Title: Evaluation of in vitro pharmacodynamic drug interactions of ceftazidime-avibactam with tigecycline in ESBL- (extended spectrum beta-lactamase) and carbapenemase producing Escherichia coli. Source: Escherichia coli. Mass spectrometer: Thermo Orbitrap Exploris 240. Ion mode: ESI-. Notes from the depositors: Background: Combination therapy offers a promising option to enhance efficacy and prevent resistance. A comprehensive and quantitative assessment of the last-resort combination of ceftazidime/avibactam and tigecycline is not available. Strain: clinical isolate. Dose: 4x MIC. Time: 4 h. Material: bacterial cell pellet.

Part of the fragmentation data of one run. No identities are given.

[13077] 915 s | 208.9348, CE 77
170.3311=100 79.7263=88
51.3182=87 84.1359=79
130.4878=78 53.2110=75
55.4667=72

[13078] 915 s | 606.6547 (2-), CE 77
158.9272=100 625.2524=93
259.8157=68 187.7982=66
478.5616=62

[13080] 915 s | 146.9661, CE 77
61.9885=100

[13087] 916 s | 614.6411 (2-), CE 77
1135.5472=100 825.3550=92
1026.7637=85 145.1681=85
151.1694=81

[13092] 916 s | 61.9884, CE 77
61.9885=100 45.9935=6

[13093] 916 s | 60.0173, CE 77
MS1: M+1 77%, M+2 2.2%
60.0173=100

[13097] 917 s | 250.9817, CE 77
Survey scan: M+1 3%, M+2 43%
126.8861=100 110.1082=98
50.8984=96 73.0820=94
195.9388=90 114.1435=88
135.9096=87 51.0395=87
140.0546=86 73.1016=85
117.9647=84 231.1682=82
54.0625=78 108.9821=78
111.1325=77 204.2003=77
143.8405=76 149.9233=76

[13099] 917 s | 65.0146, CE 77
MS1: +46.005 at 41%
65.0146=100 44.0716=5

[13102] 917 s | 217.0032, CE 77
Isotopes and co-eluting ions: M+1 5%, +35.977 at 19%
59.0139=100 174.9927=21
217.0039=8 94.8819=5

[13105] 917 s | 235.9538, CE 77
113.2493=100 94.3947=99
130.9041=86 140.7372=86
67.7600=80

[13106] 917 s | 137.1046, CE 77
137.1045=100 76.9704=18
94.9811=16 63.0948=13
99.0951=12 45.9258=11
94.9902=11

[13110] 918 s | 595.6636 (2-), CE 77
603.2673=100 158.9258=67
788.3329=59 402.9970=55
726.8857=50 279.9143=44
229.9850=41 131.6423=40

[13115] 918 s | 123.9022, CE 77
123.9022=100 57.9272=11

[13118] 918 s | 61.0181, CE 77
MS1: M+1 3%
61.0182=100

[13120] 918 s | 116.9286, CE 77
116.9287=100 99.9260=31
73.0296=10 59.0138=2
62.0095=2

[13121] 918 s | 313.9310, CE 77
61.9885=100 51.5271=23
54.7027=19 133.6167=19
75.7937=18

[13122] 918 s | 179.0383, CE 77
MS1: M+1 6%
136.1002=100 116.5191=55
142.0306=49 45.2971=49
88.4185=47 96.9699=47

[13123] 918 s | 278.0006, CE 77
144.0021=100 95.3937=85
233.6795=85 173.9014=83

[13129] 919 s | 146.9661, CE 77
61.9885=100 45.9937=5

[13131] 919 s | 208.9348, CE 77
122.2416=100 65.7894=91
71.0441=79 147.4766=77
64.7466=75 68.7728=74
56.8843=72

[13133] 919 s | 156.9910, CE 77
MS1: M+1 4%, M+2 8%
59.0139=100 153.2004=9
68.0003=9

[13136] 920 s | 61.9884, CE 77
61.9885=100 45.9935=6

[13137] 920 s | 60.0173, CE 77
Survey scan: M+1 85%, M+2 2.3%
60.0173=100 59.0139=1

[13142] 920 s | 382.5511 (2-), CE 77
134.0485=100 264.3001=73
145.2716=71 225.1932=60
83.9813=57

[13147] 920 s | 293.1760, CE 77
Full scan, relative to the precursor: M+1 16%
221.1549=100 236.1055=44
220.1473=44 105.1749=12
101.4161=10 145.7090=9
70.2137=9 97.4824=9
244.4587=9 58.2288=8
61.6401=8 51.1982=8
107.6436=8

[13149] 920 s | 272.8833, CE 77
116.9286=100 99.9263=28
272.8835=10 152.0383=7

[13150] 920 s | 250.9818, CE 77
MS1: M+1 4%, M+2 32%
207.6006=100 86.5888=96
60.5615=89 184.9688=87
58.8081=82

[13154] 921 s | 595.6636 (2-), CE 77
863.2858=100 148.1146=73
432.2229=73 704.8972=69
171.2925=68 285.0932=64
499.7466=60 548.3035=59

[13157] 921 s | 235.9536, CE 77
59.0139=100 61.9884=73
149.3139=49 86.8289=46
115.7506=43 72.3372=40
67.9337=37

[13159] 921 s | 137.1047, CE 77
137.1044=100 94.9804=15
99.9258=15

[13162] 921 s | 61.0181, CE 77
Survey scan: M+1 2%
61.0182=100

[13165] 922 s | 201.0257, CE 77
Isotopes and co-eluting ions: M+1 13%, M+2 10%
59.0139=100 201.0258=7
197.9966=6 127.2353=5
78.2971=5 63.1901=5
77.6783=5 58.1464=5
85.6157=4 69.1156=4
146.7293=4

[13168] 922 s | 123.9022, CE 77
123.9025=100 94.0302=11
75.9612=10 92.0236=10

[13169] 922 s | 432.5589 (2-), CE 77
110.5137=100 220.0583=93

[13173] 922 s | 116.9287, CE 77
116.9287=100 99.9260=35
73.0296=12 65.0903=3
94.8992=3

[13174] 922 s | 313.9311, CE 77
61.9885=100 104.7397=11
64.1813=10 73.5659=10
55.3985=10 98.6914=10
62.0405=10 107.4683=10
96.3135=10

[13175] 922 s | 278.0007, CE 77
61.9885=100 147.5274=72
172.5530=61 66.3151=59
89.3557=59 231.9790=56
56.1104=52

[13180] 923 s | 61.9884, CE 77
61.9885=100 45.9935=6

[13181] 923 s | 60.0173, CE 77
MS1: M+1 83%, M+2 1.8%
60.0173=100

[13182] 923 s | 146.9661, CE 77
61.9885=100

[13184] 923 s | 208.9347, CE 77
95.8237=100 138.3515=87
85.7421=85

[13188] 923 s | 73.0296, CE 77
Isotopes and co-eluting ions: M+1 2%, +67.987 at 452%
73.0296=100 44.6091=5

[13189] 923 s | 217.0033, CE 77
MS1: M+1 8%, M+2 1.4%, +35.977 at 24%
59.0139=100 174.9930=29
217.0045=7 51.9682=5

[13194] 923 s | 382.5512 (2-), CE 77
134.0475=100 87.6760=56
99.2528=53 160.8059=52
165.9673=51 90.7624=51
95.6694=50 418.2776=49
82.8999=47 374.3641=46

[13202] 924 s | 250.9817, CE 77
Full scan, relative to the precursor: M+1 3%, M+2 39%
145.6955=100 103.2706=81
91.3231=80

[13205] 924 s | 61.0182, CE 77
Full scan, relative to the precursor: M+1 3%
61.0182=100

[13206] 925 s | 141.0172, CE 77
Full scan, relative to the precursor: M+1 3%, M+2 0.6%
59.0139=100

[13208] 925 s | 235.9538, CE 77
59.0140=100 192.1171=52
113.2153=51 55.5451=51
76.8112=45

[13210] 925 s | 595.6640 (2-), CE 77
131.1238=100 140.2552=98
208.2089=95 225.6729=94
320.5253=93

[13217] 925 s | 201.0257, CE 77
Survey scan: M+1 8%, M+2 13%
59.0140=100 147.1021=5
62.9748=5 65.9372=5

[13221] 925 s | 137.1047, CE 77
137.1047=100 111.2593=15
105.2975=15 86.2109=14
117.2744=13 118.3986=13

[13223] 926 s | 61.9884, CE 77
61.9885=100 45.9935=6

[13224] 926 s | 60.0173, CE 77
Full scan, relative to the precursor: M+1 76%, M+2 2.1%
60.0173=100

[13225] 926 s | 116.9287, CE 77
116.9287=100 99.9258=35
73.0297=11

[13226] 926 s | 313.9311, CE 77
61.9885=100 197.6391=15
63.5253=14

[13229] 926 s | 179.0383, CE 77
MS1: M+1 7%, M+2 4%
136.0999=100 43.7824=54
85.5333=47 162.5431=47
74.3256=44 42.5344=43
56.7156=43 75.5637=42

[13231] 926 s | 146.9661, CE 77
61.9885=100 45.9936=5

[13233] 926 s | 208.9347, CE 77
99.8325=100 77.8998=91
84.2441=83

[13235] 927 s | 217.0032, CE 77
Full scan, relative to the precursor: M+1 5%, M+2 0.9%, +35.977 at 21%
59.0139=100 174.9924=22
155.9432=5 200.1320=5

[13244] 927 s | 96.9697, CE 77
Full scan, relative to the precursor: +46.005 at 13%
78.9593=100 96.9698=39
